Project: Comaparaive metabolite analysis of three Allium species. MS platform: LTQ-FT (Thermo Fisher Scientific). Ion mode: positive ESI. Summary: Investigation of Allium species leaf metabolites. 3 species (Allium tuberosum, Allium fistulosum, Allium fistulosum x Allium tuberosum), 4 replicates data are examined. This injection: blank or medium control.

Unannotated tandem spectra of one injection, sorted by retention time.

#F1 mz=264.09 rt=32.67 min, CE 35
217.96 = 4.2
235.74 = 3.5
246.25 = 4.5
249.00 = 100.0

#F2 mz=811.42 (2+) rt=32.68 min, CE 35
666.02 = 18.6
666.99 = 5.2
679.81 = 42.9
680.51 = 52.6
722.38 = 8.3
723.06 = 17.4
727.83 = 6.5
736.33 = 95.4
737.10 = 100.0
788.10 = 33.2
789.10 = 5.2
793.43 = 8.6
794.14 = 9.9
801.69 = 9.2
994.40 = 7.3
1065.47 = 11.1
1066.54 = 7.6
1164.55 = 26.3
1165.52 = 16.1
1166.54 = 4.9
1221.51 = 10.9
1222.55 = 8.4

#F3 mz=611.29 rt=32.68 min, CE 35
195.11 = 12.4
196.19 = 4.9
236.13 = 4.5
237.20 = 3.6
365.24 = 8.2
366.20 = 8.5
367.22 = 3.2
368.21 = 7.2
369.19 = 10.0
397.27 = 43.1
398.28 = 91.3
399.27 = 19.7
436.18 = 6.1
437.09 = 11.4
438.24 = 3.5
448.21 = 38.9
449.23 = 100.0
450.22 = 20.1
578.21 = 31.2
579.25 = 8.9
592.46 = 4.9
593.33 = 7.9

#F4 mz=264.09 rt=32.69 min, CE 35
217.93 = 5.4
236.04 = 4.9
246.18 = 9.4
249.00 = 100.0
250.99 = 3.2

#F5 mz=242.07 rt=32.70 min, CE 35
122.15 = 10.5
135.28 = 16.5
149.18 = 15.6
163.20 = 9.6
167.10 = 28.4
168.17 = 16.5
169.07 = 11.1
176.05 = 12.5
185.31 = 11.7
186.32 = 10.6
189.08 = 26.0
200.61 = 61.7
213.94 = 27.1
221.20 = 46.8
223.57 = 19.7
224.22 = 100.0
224.83 = 13.2
228.75 = 35.7
232.57 = 35.7
234.12 = 13.2
236.43 = 14.8
242.08 = 12.8

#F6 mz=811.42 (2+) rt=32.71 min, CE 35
666.09 = 10.6
679.82 = 23.3
680.51 = 30.1
722.66 = 12.5
727.78 = 3.3
736.57 = 100.0
737.49 = 17.4
787.89 = 7.1
788.63 = 10.5
793.17 = 5.9
794.00 = 4.4
801.73 = 6.9
994.46 = 3.3
1065.53 = 6.6
1066.46 = 3.9
1164.53 = 15.1
1165.57 = 8.6
1166.52 = 3.5
1221.50 = 5.5
1222.56 = 4.2

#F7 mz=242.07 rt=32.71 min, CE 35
100.10 = 13.4
144.11 = 19.6
156.15 = 22.5
157.13 = 14.2
166.22 = 11.7
167.88 = 14.1
171.05 = 23.7
172.57 = 12.1
195.24 = 15.9
198.24 = 53.4
199.07 = 16.6
200.97 = 90.1
204.04 = 29.9
206.19 = 17.3
214.14 = 12.3
218.90 = 13.1
220.84 = 80.9
221.78 = 16.7
223.00 = 24.5
224.09 = 100.0
234.54 = 32.6
241.89 = 24.3

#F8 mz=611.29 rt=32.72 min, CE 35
195.17 = 13.3
196.19 = 5.8
236.06 = 5.7
237.16 = 5.2
365.35 = 5.9
366.17 = 9.6
367.27 = 3.1
368.21 = 3.6
369.20 = 13.4
397.25 = 35.0
398.21 = 86.0
399.23 = 20.4
435.35 = 3.2
436.24 = 8.5
437.18 = 13.0
438.24 = 3.4
448.16 = 42.2
449.20 = 100.0
450.22 = 21.5
578.23 = 29.1
579.25 = 10.4
593.26 = 8.0

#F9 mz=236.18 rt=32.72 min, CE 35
86.11 = 67.6
87.10 = 38.8
151.13 = 8.1
166.18 = 100.0
221.14 = 3.5

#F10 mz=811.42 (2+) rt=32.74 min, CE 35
666.06 = 13.0
680.05 = 52.6
681.06 = 8.5
722.55 = 12.6
723.56 = 4.1
728.04 = 4.4
736.58 = 100.0
737.46 = 19.6
788.07 = 17.6
789.16 = 3.8
793.12 = 5.9
794.00 = 3.9
801.74 = 6.2
994.45 = 5.2
1065.56 = 8.2
1066.42 = 5.2
1164.51 = 18.6
1165.55 = 10.6
1166.65 = 4.2
1221.50 = 6.9
1222.72 = 4.0

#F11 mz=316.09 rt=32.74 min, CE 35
130.25 = 13.1
148.14 = 14.9
217.28 = 11.9
231.40 = 11.0
245.95 = 13.1
259.36 = 11.0
260.49 = 16.4
261.12 = 100.0
270.24 = 46.6
272.02 = 20.5
273.09 = 37.2
274.06 = 37.7
275.14 = 43.0
278.78 = 13.7
288.15 = 27.1
297.10 = 70.2
298.03 = 39.5
300.27 = 41.7
301.24 = 13.5
306.72 = 28.2
308.61 = 21.7
316.17 = 12.2

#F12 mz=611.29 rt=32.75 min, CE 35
195.04 = 12.8
196.08 = 7.4
236.19 = 4.8
237.13 = 5.6
365.25 = 4.6
366.26 = 9.7
367.26 = 4.6
368.18 = 5.3
369.16 = 9.7
397.20 = 37.7
398.22 = 100.0
399.18 = 17.9
435.30 = 4.1
436.24 = 6.5
437.16 = 13.9
448.25 = 50.7
449.22 = 85.4
450.22 = 21.4
578.27 = 31.7
579.23 = 9.8
592.33 = 4.7
593.17 = 10.2

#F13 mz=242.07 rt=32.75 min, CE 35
85.16 = 10.0
88.19 = 11.4
130.24 = 12.1
135.16 = 13.5
149.33 = 21.2
150.19 = 10.7
155.03 = 14.2
168.03 = 18.7
197.18 = 13.6
200.98 = 56.6
203.96 = 48.9
205.86 = 10.2
206.46 = 12.2
208.29 = 13.0
210.19 = 11.7
219.18 = 12.0
221.51 = 35.6
224.26 = 100.0
225.27 = 20.8
229.58 = 19.3
233.00 = 16.9
234.06 = 23.0

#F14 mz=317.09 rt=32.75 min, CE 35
196.53 = 10.8
215.69 = 14.5
229.11 = 15.1
231.16 = 12.9
245.44 = 14.4
257.20 = 15.5
261.06 = 52.5
271.14 = 45.6
272.94 = 70.9
275.54 = 38.1
276.14 = 10.3
279.24 = 25.0
281.17 = 10.4
289.16 = 18.9
296.41 = 14.4
298.38 = 72.3
299.09 = 100.0
301.24 = 59.3
303.03 = 14.3
307.81 = 48.5
308.44 = 19.0
309.07 = 14.3

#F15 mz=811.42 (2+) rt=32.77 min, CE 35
665.82 = 8.6
666.52 = 14.9
679.87 = 45.0
680.55 = 39.2
722.64 = 14.3
723.51 = 5.1
727.82 = 7.8
736.30 = 85.1
737.04 = 100.0
738.04 = 6.0
788.14 = 35.4
789.17 = 8.2
793.70 = 9.8
801.71 = 9.9
994.46 = 4.8
1065.53 = 10.1
1066.60 = 7.5
1164.55 = 24.3
1165.49 = 19.4
1166.59 = 5.9
1221.58 = 9.5
1222.55 = 6.2

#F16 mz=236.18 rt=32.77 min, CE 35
86.13 = 63.3
87.13 = 36.4
151.19 = 9.1
166.11 = 100.0
221.10 = 5.2

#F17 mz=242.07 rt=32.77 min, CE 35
130.40 = 19.6
157.11 = 20.8
158.17 = 12.2
180.18 = 12.1
183.06 = 18.7
194.29 = 14.5
196.16 = 12.7
198.15 = 22.6
200.42 = 14.7
201.04 = 66.1
204.10 = 49.3
206.02 = 25.5
210.17 = 15.1
211.03 = 25.9
211.85 = 12.9
213.50 = 31.6
219.58 = 13.8
221.73 = 100.0
224.13 = 80.9
232.59 = 77.0
234.04 = 24.0
242.03 = 26.9

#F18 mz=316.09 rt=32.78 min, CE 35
91.10 = 10.5
190.64 = 12.8
227.31 = 11.5
232.38 = 13.5
250.73 = 35.6
261.03 = 100.0
270.11 = 16.2
272.33 = 35.3
273.49 = 48.5
274.38 = 35.5
275.07 = 16.9
284.18 = 11.5
286.89 = 32.5
287.84 = 50.9
292.86 = 26.0
297.04 = 35.8
298.15 = 51.9
300.12 = 30.3
301.14 = 12.7
306.34 = 19.0
307.43 = 26.9
314.35 = 17.6

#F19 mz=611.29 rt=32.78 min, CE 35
195.18 = 12.8
196.16 = 4.6
236.18 = 6.3
237.23 = 3.6
365.27 = 6.5
366.25 = 13.0
368.24 = 5.9
369.27 = 10.5
397.24 = 37.1
398.26 = 88.0
399.25 = 15.8
435.37 = 3.9
436.28 = 4.7
437.21 = 13.0
448.24 = 46.1
449.26 = 100.0
450.20 = 16.6
577.51 = 3.7
578.30 = 30.3
579.36 = 7.2
592.44 = 6.8
593.20 = 7.2

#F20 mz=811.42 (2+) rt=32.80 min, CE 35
665.75 = 7.1
666.49 = 5.8
680.09 = 49.5
681.00 = 10.7
722.34 = 6.1
723.13 = 8.9
727.56 = 5.0
728.48 = 3.7
736.60 = 100.0
737.51 = 24.0
788.12 = 19.6
788.91 = 3.9
793.23 = 5.8
794.00 = 3.7
801.69 = 5.3
994.48 = 4.8
1065.53 = 6.7
1066.52 = 3.2
1164.55 = 14.9
1165.55 = 10.6
1221.55 = 6.2
1222.51 = 3.9

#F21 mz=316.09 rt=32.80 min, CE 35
176.16 = 13.9
236.43 = 14.8
248.18 = 16.1
250.64 = 16.5
253.98 = 19.1
257.38 = 13.1
260.80 = 87.7
269.69 = 19.2
270.37 = 17.9
273.05 = 19.6
274.70 = 28.4
278.89 = 25.4
284.30 = 12.3
292.66 = 11.4
297.31 = 100.0
298.22 = 74.3
299.28 = 43.3
300.10 = 69.5
301.37 = 32.0
302.33 = 25.7
307.23 = 14.0
308.22 = 37.7

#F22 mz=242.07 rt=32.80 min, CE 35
116.20 = 21.5
123.20 = 22.6
140.01 = 15.2
149.04 = 18.7
174.25 = 22.4
182.01 = 24.5
185.07 = 17.4
186.33 = 16.9
196.19 = 17.9
196.95 = 25.9
199.04 = 27.9
201.04 = 43.8
206.17 = 42.0
214.17 = 32.3
218.92 = 15.6
221.29 = 50.1
224.17 = 100.0
225.30 = 24.6
228.79 = 26.2
232.74 = 38.5
234.10 = 16.7
241.97 = 17.5

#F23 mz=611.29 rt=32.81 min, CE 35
195.11 = 14.1
196.14 = 7.6
236.14 = 5.0
237.26 = 4.6
365.24 = 7.0
366.26 = 12.5
367.17 = 4.0
368.29 = 6.1
369.18 = 10.2
397.27 = 45.0
398.24 = 100.0
399.21 = 22.6
436.44 = 6.3
437.21 = 12.9
448.27 = 49.5
449.22 = 91.9
450.26 = 22.4
578.27 = 34.1
579.30 = 10.7
592.28 = 3.9
593.16 = 9.5

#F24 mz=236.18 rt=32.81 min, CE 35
86.13 = 67.3
87.14 = 36.4
151.16 = 8.9
166.05 = 100.0

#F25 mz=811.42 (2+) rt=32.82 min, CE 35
666.01 = 16.9
680.09 = 53.3
681.10 = 8.3
722.63 = 13.1
727.58 = 3.6
728.23 = 3.1
736.58 = 100.0
737.49 = 21.6
787.85 = 11.6
788.58 = 12.1
793.58 = 8.8
801.68 = 7.8
994.43 = 5.3
1065.52 = 6.7
1066.52 = 4.1
1164.52 = 17.1
1165.54 = 8.9
1166.61 = 3.7
1221.56 = 6.0
1222.57 = 3.9

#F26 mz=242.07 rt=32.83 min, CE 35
110.24 = 15.7
123.12 = 12.7
157.14 = 25.9
158.17 = 17.1
168.09 = 16.4
171.14 = 10.5
176.23 = 14.3
186.21 = 17.1
196.06 = 12.9
198.42 = 21.7
199.21 = 24.3
200.97 = 94.9
204.31 = 20.1
205.27 = 13.1
206.09 = 31.0
214.17 = 19.4
219.94 = 15.9
221.12 = 19.2
224.20 = 100.0
229.60 = 22.8
233.16 = 22.6
234.64 = 10.9

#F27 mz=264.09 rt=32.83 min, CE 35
218.09 = 3.1
235.86 = 3.2
246.23 = 7.2
248.99 = 100.0

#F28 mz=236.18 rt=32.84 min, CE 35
86.12 = 68.8
87.13 = 37.8
151.12 = 10.8
166.12 = 100.0
220.98 = 4.0

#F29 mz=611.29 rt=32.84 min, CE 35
195.07 = 13.0
196.19 = 4.8
236.21 = 6.7
237.27 = 3.8
365.29 = 5.9
366.20 = 15.4
367.24 = 4.2
368.15 = 6.0
369.13 = 9.7
397.21 = 48.7
398.21 = 100.0
399.21 = 17.1
436.21 = 7.2
437.14 = 12.9
448.27 = 43.1
449.23 = 99.7
450.28 = 23.4
578.31 = 33.5
579.27 = 8.7
592.37 = 3.3
593.23 = 10.9

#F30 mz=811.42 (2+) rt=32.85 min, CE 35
666.05 = 18.2
679.86 = 38.8
680.49 = 47.2
681.43 = 6.3
722.63 = 20.8
727.90 = 12.8
736.31 = 87.6
737.05 = 100.0
737.99 = 6.1
788.17 = 34.4
788.93 = 5.3
793.14 = 16.7
794.08 = 8.0
801.71 = 11.0
994.40 = 5.0
1065.47 = 9.0
1066.58 = 5.9
1164.53 = 22.5
1165.48 = 15.0
1166.55 = 6.9
1221.62 = 10.9
1222.56 = 5.7

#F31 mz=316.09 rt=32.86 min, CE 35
214.80 = 14.2
217.53 = 17.4
245.99 = 14.4
250.12 = 20.2
257.41 = 16.1
260.99 = 57.6
262.00 = 12.8
273.15 = 100.0
274.19 = 38.6
275.05 = 22.5
278.04 = 12.8
279.02 = 29.5
280.49 = 17.2
287.99 = 42.7
294.81 = 23.4
297.06 = 47.5
298.10 = 55.5
298.81 = 12.3
300.32 = 23.8
301.23 = 17.3
305.76 = 28.0
306.39 = 16.2

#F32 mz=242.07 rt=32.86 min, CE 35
102.15 = 11.4
116.14 = 22.5
140.49 = 12.9
150.20 = 12.9
158.14 = 24.2
168.29 = 17.9
184.19 = 24.0
185.30 = 29.2
196.14 = 19.2
197.25 = 18.6
198.22 = 11.3
200.37 = 43.1
201.08 = 82.6
204.23 = 52.2
206.06 = 22.6
213.18 = 12.3
214.12 = 24.7
220.26 = 58.0
221.21 = 100.0
224.21 = 88.9
226.25 = 12.2
234.17 = 30.7

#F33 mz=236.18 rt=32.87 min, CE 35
86.12 = 63.0
87.12 = 35.5
151.09 = 7.9
166.10 = 100.0
221.05 = 3.8

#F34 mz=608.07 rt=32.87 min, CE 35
349.90 = 5.4
353.12 = 6.5
363.20 = 6.7
367.91 = 10.3
395.21 = 100.0
396.21 = 22.2
426.99 = 12.3
441.90 = 60.9
448.17 = 3.1
560.99 = 10.4
574.96 = 3.0
575.99 = 9.1
577.02 = 5.8
589.95 = 76.0
591.91 = 19.8

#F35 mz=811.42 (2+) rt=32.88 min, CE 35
665.81 = 5.9
666.54 = 6.2
680.07 = 43.5
681.10 = 7.8
722.63 = 13.5
727.74 = 3.5
736.57 = 100.0
737.49 = 17.8
787.87 = 9.6
788.77 = 11.3
793.24 = 6.0
793.96 = 3.9
801.75 = 7.4
994.38 = 4.3
1065.53 = 6.7
1066.56 = 4.5
1164.53 = 15.8
1165.58 = 8.0
1166.59 = 3.6
1221.56 = 5.6
1222.64 = 3.5

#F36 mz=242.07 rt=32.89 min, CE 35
155.33 = 17.7
158.28 = 13.8
168.04 = 19.9
180.32 = 17.5
185.34 = 16.1
186.31 = 15.7
188.36 = 13.4
189.15 = 13.1
200.34 = 28.5
201.06 = 69.4
204.01 = 47.8
206.26 = 55.8
214.03 = 28.5
218.90 = 71.4
221.32 = 37.2
223.46 = 33.7
224.27 = 100.0
225.18 = 15.0
226.92 = 15.1
233.33 = 27.4
234.01 = 13.4
235.02 = 17.5

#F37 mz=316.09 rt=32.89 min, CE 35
214.62 = 18.2
245.32 = 16.3
255.45 = 21.7
261.04 = 100.0
264.52 = 34.3
269.47 = 39.9
271.30 = 25.1
272.06 = 16.6
273.04 = 66.8
274.97 = 18.3
279.43 = 34.8
287.41 = 20.0
288.29 = 30.0
296.23 = 20.8
297.24 = 42.5
298.31 = 33.5
300.13 = 65.5
301.13 = 21.5
303.82 = 26.5
306.89 = 34.6
308.73 = 16.9
312.15 = 15.5

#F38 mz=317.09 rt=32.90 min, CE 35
148.27 = 16.2
177.74 = 15.6
230.97 = 12.2
247.24 = 16.5
261.01 = 34.9
262.10 = 26.0
267.50 = 12.7
271.29 = 76.4
273.87 = 36.5
275.88 = 25.1
277.07 = 15.8
279.00 = 17.1
288.55 = 23.3
289.55 = 24.2
294.39 = 25.2
296.98 = 17.7
298.13 = 28.3
299.11 = 100.0
301.08 = 14.1
307.68 = 16.1
308.42 = 17.4
309.05 = 35.6

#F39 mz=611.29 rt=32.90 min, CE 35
195.08 = 12.9
196.23 = 6.6
236.17 = 6.2
237.15 = 3.6
365.25 = 4.8
366.25 = 12.8
368.27 = 5.9
369.24 = 10.5
397.25 = 40.5
398.28 = 100.0
399.26 = 15.9
435.16 = 3.6
436.18 = 7.6
437.21 = 11.2
448.24 = 40.9
449.27 = 94.4
450.26 = 16.8
578.28 = 30.7
579.38 = 11.6
592.34 = 3.3
593.24 = 5.2

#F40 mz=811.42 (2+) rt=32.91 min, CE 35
666.01 = 11.8
666.93 = 3.5
680.06 = 56.1
681.02 = 10.1
722.60 = 11.8
723.41 = 3.5
727.76 = 3.9
736.61 = 100.0
737.54 = 19.7
788.10 = 18.5
789.03 = 6.9
793.56 = 8.0
801.80 = 6.3
994.48 = 3.7
1065.44 = 7.7
1066.50 = 4.0
1164.50 = 17.2
1165.54 = 10.7
1221.58 = 7.7
1222.64 = 5.6

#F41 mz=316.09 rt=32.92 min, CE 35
170.87 = 14.1
175.27 = 15.2
177.13 = 22.9
215.19 = 11.6
224.98 = 10.3
250.39 = 11.6
256.24 = 10.7
261.04 = 100.0
265.08 = 26.8
270.09 = 43.1
271.96 = 34.0
273.22 = 59.0
274.93 = 56.3
281.23 = 34.5
285.97 = 30.5
288.16 = 26.6
292.43 = 11.1
297.26 = 66.0
298.21 = 52.4
299.12 = 16.9
300.01 = 10.5
306.63 = 22.3

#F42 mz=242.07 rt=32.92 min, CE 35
83.21 = 12.5
141.22 = 13.5
157.25 = 24.9
168.24 = 22.7
176.14 = 19.3
185.38 = 32.3
186.13 = 42.5
196.18 = 22.7
200.93 = 100.0
204.04 = 62.9
205.03 = 16.5
206.17 = 20.8
211.90 = 18.6
213.98 = 18.9
214.77 = 18.9
219.17 = 13.3
220.98 = 20.4
223.27 = 15.4
224.17 = 71.6
225.30 = 16.4
232.60 = 24.7
234.45 = 52.3

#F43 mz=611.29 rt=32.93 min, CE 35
195.03 = 11.8
196.16 = 4.1
236.23 = 5.6
237.19 = 4.5
337.24 = 3.9
365.28 = 5.9
366.27 = 9.1
367.26 = 4.2
368.14 = 6.0
369.27 = 9.2
397.24 = 40.7
398.26 = 97.7
399.33 = 16.7
436.18 = 8.4
437.17 = 13.0
448.19 = 40.2
449.20 = 100.0
450.29 = 18.2
578.29 = 28.1
579.29 = 10.6
592.47 = 4.4
593.16 = 7.8

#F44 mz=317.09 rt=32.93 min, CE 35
138.90 = 15.6
150.98 = 18.0
223.27 = 19.4
231.98 = 21.8
253.23 = 22.4
258.97 = 17.9
261.12 = 94.8
271.00 = 100.0
273.04 = 79.7
274.07 = 29.2
275.94 = 42.7
277.12 = 21.4
279.05 = 33.8
285.03 = 16.9
288.75 = 16.4
289.65 = 30.9
292.89 = 14.8
298.34 = 53.6
299.34 = 97.2
301.03 = 28.5
302.94 = 16.0
307.85 = 22.1

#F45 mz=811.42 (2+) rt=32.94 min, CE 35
456.27 = 3.4
666.13 = 11.1
680.06 = 45.9
681.09 = 12.6
722.41 = 4.7
723.04 = 8.4
727.66 = 4.7
728.60 = 3.1
736.60 = 100.0
737.50 = 23.1
787.89 = 8.6
788.62 = 11.6
793.33 = 6.6
794.07 = 4.2
801.79 = 5.5
994.39 = 4.1
1065.49 = 6.6
1066.53 = 4.2
1164.52 = 16.1
1165.54 = 9.8
1221.59 = 6.3
1222.60 = 5.1

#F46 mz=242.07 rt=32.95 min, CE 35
106.29 = 37.4
123.15 = 18.6
155.15 = 22.0
157.07 = 23.5
169.20 = 20.7
171.86 = 22.3
177.77 = 54.8
198.95 = 71.2
200.26 = 42.5
201.08 = 100.0
204.01 = 99.7
206.33 = 49.0
213.16 = 31.7
214.08 = 33.4
214.77 = 25.1
218.75 = 66.5
221.13 = 89.7
223.67 = 58.9
224.28 = 94.3
224.91 = 22.0
234.18 = 31.0
242.15 = 21.0

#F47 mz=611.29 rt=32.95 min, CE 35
195.10 = 12.7
196.13 = 5.7
236.09 = 6.0
237.12 = 3.9
365.21 = 5.5
366.21 = 10.9
368.18 = 6.1
369.18 = 10.2
397.23 = 44.1
398.29 = 96.5
399.33 = 15.6
435.21 = 3.0
436.18 = 6.1
437.17 = 13.2
448.16 = 39.5
449.21 = 100.0
450.29 = 18.6
578.23 = 32.1
579.27 = 9.1
592.43 = 3.4
593.20 = 7.0

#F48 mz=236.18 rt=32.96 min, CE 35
86.11 = 76.5
87.20 = 43.2
151.11 = 9.4
166.07 = 100.0

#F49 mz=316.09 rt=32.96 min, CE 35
147.24 = 17.4
187.51 = 17.4
217.63 = 15.7
227.12 = 22.2
246.01 = 13.4
255.41 = 27.7
261.08 = 75.1
270.13 = 59.6
271.85 = 37.0
273.09 = 100.0
274.89 = 55.6
279.15 = 17.7
286.61 = 21.3
287.27 = 25.8
288.44 = 40.4
294.54 = 21.6
297.39 = 14.4
298.07 = 43.2
300.08 = 49.5
302.18 = 35.7
306.97 = 41.8
307.60 = 33.3

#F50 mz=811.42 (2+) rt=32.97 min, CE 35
456.31 = 3.5
665.79 = 6.5
666.56 = 9.7
680.07 = 46.5
681.01 = 9.9
722.63 = 14.5
727.79 = 3.1
736.59 = 100.0
737.51 = 16.3
787.84 = 8.9
788.59 = 12.5
793.20 = 5.9
793.92 = 4.2
802.08 = 3.7
994.36 = 3.7
1065.53 = 6.2
1066.53 = 3.9
1164.53 = 15.3
1165.56 = 11.2
1166.55 = 3.2
1221.60 = 6.3
1222.56 = 4.3

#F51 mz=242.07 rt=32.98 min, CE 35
102.09 = 11.7
115.88 = 8.7
130.30 = 16.9
137.43 = 11.5
145.08 = 8.6
148.00 = 9.6
171.19 = 15.3
182.17 = 12.3
185.20 = 9.5
186.32 = 25.5
196.04 = 9.8
199.18 = 14.6
200.96 = 100.0
203.93 = 17.2
205.93 = 22.4
209.29 = 15.5
210.16 = 10.7
214.03 = 25.7
221.13 = 38.6
222.46 = 21.7
224.08 = 87.9
225.18 = 10.7

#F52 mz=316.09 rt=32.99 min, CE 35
222.10 = 13.2
227.02 = 11.7
234.13 = 8.3
249.78 = 7.9
260.93 = 64.9
266.46 = 7.6
268.99 = 7.9
270.16 = 17.3
272.41 = 16.4
273.34 = 43.3
275.05 = 20.9
279.26 = 8.2
280.49 = 13.3
287.52 = 17.5
289.21 = 13.2
292.45 = 20.3
294.76 = 9.2
297.85 = 100.0
298.52 = 7.6
303.15 = 9.2
307.23 = 26.4
308.48 = 39.1

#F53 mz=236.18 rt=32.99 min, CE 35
86.09 = 67.9
87.18 = 38.8
151.05 = 8.5
166.18 = 100.0
221.04 = 3.3

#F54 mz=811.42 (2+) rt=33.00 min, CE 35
666.02 = 9.4
680.07 = 44.0
681.05 = 11.1
722.63 = 12.0
727.64 = 3.6
736.60 = 100.0
737.52 = 20.7
788.08 = 17.9
789.01 = 4.9
793.22 = 10.0
794.10 = 3.7
801.57 = 6.8
994.41 = 3.1
1065.42 = 5.9
1066.44 = 4.1
1164.56 = 17.3
1165.57 = 9.8
1166.65 = 3.2
1221.54 = 5.9
1222.56 = 4.6

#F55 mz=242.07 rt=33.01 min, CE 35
116.01 = 20.5
122.99 = 15.0
141.21 = 26.2
158.05 = 18.0
167.27 = 13.6
169.14 = 22.0
175.93 = 18.9
184.08 = 21.3
200.48 = 51.5
201.11 = 79.1
203.92 = 31.4
205.18 = 20.7
206.20 = 66.1
208.17 = 14.0
213.20 = 19.2
221.07 = 42.0
221.68 = 25.9
223.39 = 23.6
224.27 = 100.0
226.25 = 14.3
232.84 = 60.5
233.93 = 14.4

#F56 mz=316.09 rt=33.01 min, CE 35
135.16 = 21.4
209.34 = 14.5
222.04 = 13.7
256.24 = 16.6
259.13 = 14.7
260.95 = 100.0
270.23 = 12.8
271.39 = 18.8
273.16 = 29.7
274.00 = 13.6
274.83 = 13.0
279.05 = 18.5
280.36 = 13.2
288.10 = 15.9
289.09 = 13.5
297.23 = 85.1
298.43 = 79.4
300.00 = 28.1
301.22 = 34.8
303.70 = 29.0
306.26 = 21.7
308.16 = 15.1

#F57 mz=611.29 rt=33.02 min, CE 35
174.18 = 3.0
195.07 = 12.8
196.14 = 5.9
236.14 = 5.2
237.17 = 3.9
365.28 = 6.3
366.32 = 12.0
367.19 = 4.0
368.14 = 7.4
369.12 = 13.0
397.21 = 46.7
398.22 = 94.9
399.29 = 18.4
436.19 = 8.9
437.16 = 12.6
448.25 = 49.1
449.22 = 100.0
450.22 = 22.9
578.28 = 31.2
579.32 = 9.7
592.25 = 4.2
593.16 = 10.2

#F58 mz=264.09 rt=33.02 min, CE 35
218.04 = 3.7
235.83 = 6.0
246.24 = 3.7
248.99 = 100.0

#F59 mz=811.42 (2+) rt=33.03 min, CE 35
666.09 = 21.1
680.07 = 78.3
681.01 = 18.8
722.41 = 9.6
723.10 = 10.4
727.88 = 9.4
736.32 = 75.9
737.02 = 100.0
737.94 = 6.4
788.10 = 33.4
789.14 = 8.1
792.69 = 5.6
793.59 = 15.3
801.70 = 11.4
994.45 = 6.3
1065.57 = 9.9
1066.56 = 7.9
1164.57 = 27.2
1165.50 = 12.7
1166.65 = 5.3
1221.59 = 10.2
1222.53 = 5.2

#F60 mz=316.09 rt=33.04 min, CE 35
146.04 = 15.5
203.15 = 11.4
204.37 = 20.2
219.29 = 10.2
261.09 = 49.9
270.12 = 22.1
271.10 = 14.9
272.04 = 19.8
273.05 = 81.4
273.96 = 12.9
275.03 = 26.4
279.07 = 36.6
283.14 = 10.0
286.17 = 39.2
287.29 = 18.6
288.13 = 25.3
296.25 = 12.3
297.58 = 100.0
298.33 = 67.4
300.43 = 23.6
301.06 = 15.2
308.29 = 44.2

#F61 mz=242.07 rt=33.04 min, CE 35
97.04 = 23.1
148.26 = 13.1
157.17 = 15.8
158.25 = 13.6
172.06 = 12.2
174.10 = 17.2
176.10 = 13.0
178.10 = 13.7
183.93 = 12.0
185.94 = 12.8
198.14 = 12.3
199.30 = 17.7
200.97 = 100.0
204.11 = 53.4
206.28 = 15.5
210.00 = 16.6
211.03 = 11.9
214.15 = 20.9
221.63 = 44.3
223.06 = 14.8
224.14 = 41.9
225.26 = 18.0

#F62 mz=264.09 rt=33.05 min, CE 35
218.01 = 3.2
235.78 = 4.2
246.33 = 5.7
248.98 = 100.0

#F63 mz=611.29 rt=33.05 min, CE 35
195.07 = 13.3
196.17 = 6.5
236.15 = 6.0
237.16 = 3.4
365.29 = 6.7
366.19 = 10.3
367.28 = 3.6
368.24 = 5.9
369.28 = 9.4
397.24 = 38.8
398.24 = 95.6
399.32 = 17.1
436.30 = 8.6
437.18 = 12.9
448.18 = 37.6
449.19 = 100.0
450.25 = 15.3
578.25 = 34.8
579.25 = 6.7
592.49 = 6.7
593.27 = 4.9
